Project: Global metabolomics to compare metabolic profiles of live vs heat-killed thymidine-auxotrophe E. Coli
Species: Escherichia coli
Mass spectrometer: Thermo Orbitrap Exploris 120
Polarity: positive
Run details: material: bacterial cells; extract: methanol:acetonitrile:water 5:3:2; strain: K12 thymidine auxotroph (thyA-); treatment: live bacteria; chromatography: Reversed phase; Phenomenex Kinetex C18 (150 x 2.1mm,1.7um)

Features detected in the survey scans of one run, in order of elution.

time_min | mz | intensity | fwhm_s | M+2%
1.83 | 185.154 | 1.4e5 | 3 | -
1.83 | 116.524 | 1.1e5 | 9 | -
1.83 | 419.264 | 9.2e4 | 2 | -
1.83 | 100.510 | 4.7e5 | 18 | -
1.83 | 83.060 | 2.4e5 | 8 | -
1.83 | 100.011 | 1.2e5 | 5 | -
1.83 | 328.915 | 8.4e4 | 7 | -
1.83 | 133.975 | 6.4e4 | 4 | -
1.84 | 172.956 | 6.2e5 | 7 | -
1.84 | 184.986 | 5.0e5 | 5 | -
1.84 | 403.233 | 4.1e5 | 15 | -
1.84 | 115.964 | 3.3e5 | 9 | -
1.84 | 273.167 | 2.2e5 | 2 | -
1.84 | 152.995 | 1.9e5 | 8 | -
1.84 | 251.185 | 1.6e5 | 2 | -
1.84 | 167.013 | 1.6e5 | 9 | -
1.84 | 283.263 | 1.2e5 | 17 | -
1.84 | 165.983 | 1.2e5 | 10 | -
1.84 | 102.536 | 1.1e5 | 5 | -
1.84 | 94.546 | 7.5e4 | 4 | -
1.84 | 302.758 | 6.4e4 | 5 | -
1.84 | 259.190 | 5.6e4 | 2 | -
1.84 | 91.028 | 5.1e4 | 3 | -
1.84 | 255.157 | 4.7e4 | 2 | -
1.84 | 223.181 | 2.3e5 | 4 | -
1.84 | 178.991 | 2.0e5 | 13 | -
1.84 | 100.076 | 1.9e5 | 11 | -
1.84 | 217.180 | 1.7e5 | 4 | -
1.84 | 281.172 | 8.6e4 | 2 | -
1.84 | 76.039 | 7.1e4 | 3 | -
1.84 | 94.045 | 4.5e5 | 14 | -
1.84 | 118.528 | 4.5e5 | 12 | -
1.84 | 119.536 | 2.3e5 | 19 | -
1.84 | 235.094 | 1.1e5 | 2 | -
1.84 | 196.017 | 6.8e4 | 7 | -
1.84 | 329.158 | 6.3e4 | 4 | -
1.84 | 110.542 | 6.1e4 | 2 | -
1.85 | 195.993 | 3.3e5 | 14 | -
1.85 | 115.075 | 1.8e5 | 1 | -
1.85 | 200.996 | 1.7e5 | 8 | -
1.85 | 122.547 | 1.7e5 | 7 | -
1.85 | 137.133 | 1.3e5 | 2 | -
1.85 | 241.180 | 7.1e4 | 4 | -
1.85 | 396.903 | 6.2e4 | 5 | -
1.85 | 209.201 | 5.5e4 | 3 | -
1.85 | 143.959 | 5.1e4 | 7 | -
1.85 | 112.528 | 5.0e4 | 4 | -
1.85 | 123.040 | 4.9e4 | 4 | -
1.85 | 223.169 | 4.7e4 | 4 | -
1.85 | 441.246 | 2.5e5 | 3 | -
1.85 | 110.519 | 2.5e5 | 13 | -
1.85 | 303.058 | 1.5e5 | 11 | -
1.85 | 401.254 | 1.2e5 | 3 | -
1.85 | 405.285 | 6.5e4 | 2 | -
1.85 | 423.295 | 6.0e4 | 2 | -
1.85 | 305.899 | 5.3e4 | 3 | -
1.85 | 283.188 | 5.3e4 | 4 | -
1.85 | 269.136 | 5.0e4 | 2 | -
1.85 | 196.994 | 3.8e4 | 6 | -
1.86 | 114.074 | 6.7e5 | 4 | -
1.86 | 112.519 | 2.1e5 | 3 | -
1.86 | 302.256 | 1.8e5 | 8 | -
1.86 | 158.986 | 1.7e5 | 9 | -
1.86 | 180.990 | 1.6e5 | 10 | -
1.86 | 207.186 | 7.5e4 | 5 | -
1.86 | 386.874 | 6.6e4 | 4 | -
1.86 | 271.115 | 6.0e4 | 1 | -
1.86 | 176.952 | 5.9e4 | 7 | -
1.86 | 138.995 | 5.9e4 | 6 | -
1.86 | 157.989 | 5.7e4 | 5 | -
1.86 | 153.091 | 4.1e4 | 3 | -
1.86 | 179.107 | 3.6e4 | 9 | -
1.86 | 184.115 | 3.5e4 | 2 | -
1.86 | 188.201 | 3.9e5 | 2 | -
1.86 | 174.953 | 2.0e5 | 11 | -
1.86 | 115.076 | 1.6e5 | 2 | -
1.86 | 287.889 | 1.3e5 | 7 | -
1.86 | 95.044 | 7.6e4 | 2 | -
1.86 | 309.206 | 6.4e4 | 5 | -
1.86 | 172.005 | 5.9e4 | 3 | -
1.86 | 185.983 | 5.1e4 | 7 | -
1.86 | 98.016 | 4.8e4 | 2 | -
1.86 | 223.130 | 4.6e4 | 1 | -
1.86 | 215.980 | 3.1e4 | 5 | -
1.87 | 199.169 | 4.8e5 | 2 | -
1.87 | 246.243 | 2.9e5 | 2 | -
1.87 | 239.162 | 2.0e5 | 3 | -
1.87 | 117.960 | 1.2e5 | 8 | -
1.87 | 291.196 | 1.0e5 | 2 | -
1.87 | 187.133 | 9.2e4 | 2 | -
1.87 | 128.107 | 6.2e4 | 4 | -
1.87 | 339.141 | 5.0e4 | 3 | -
1.87 | 209.115 | 4.4e4 | 2 | -
1.87 | 326.937 | 4.1e4 | 11 | -
1.87 | 90.507 | 4.8e5 | 10 | -
1.87 | 197.037 | 7.1e4 | 6 | -
1.87 | 297.056 | 6.9e4 | 1 | -
1.87 | 167.107 | 5.6e4 | 4 | -
1.87 | 202.126 | 5.5e4 | 3 | -
1.87 | 321.069 | 4.7e4 | 8 | -
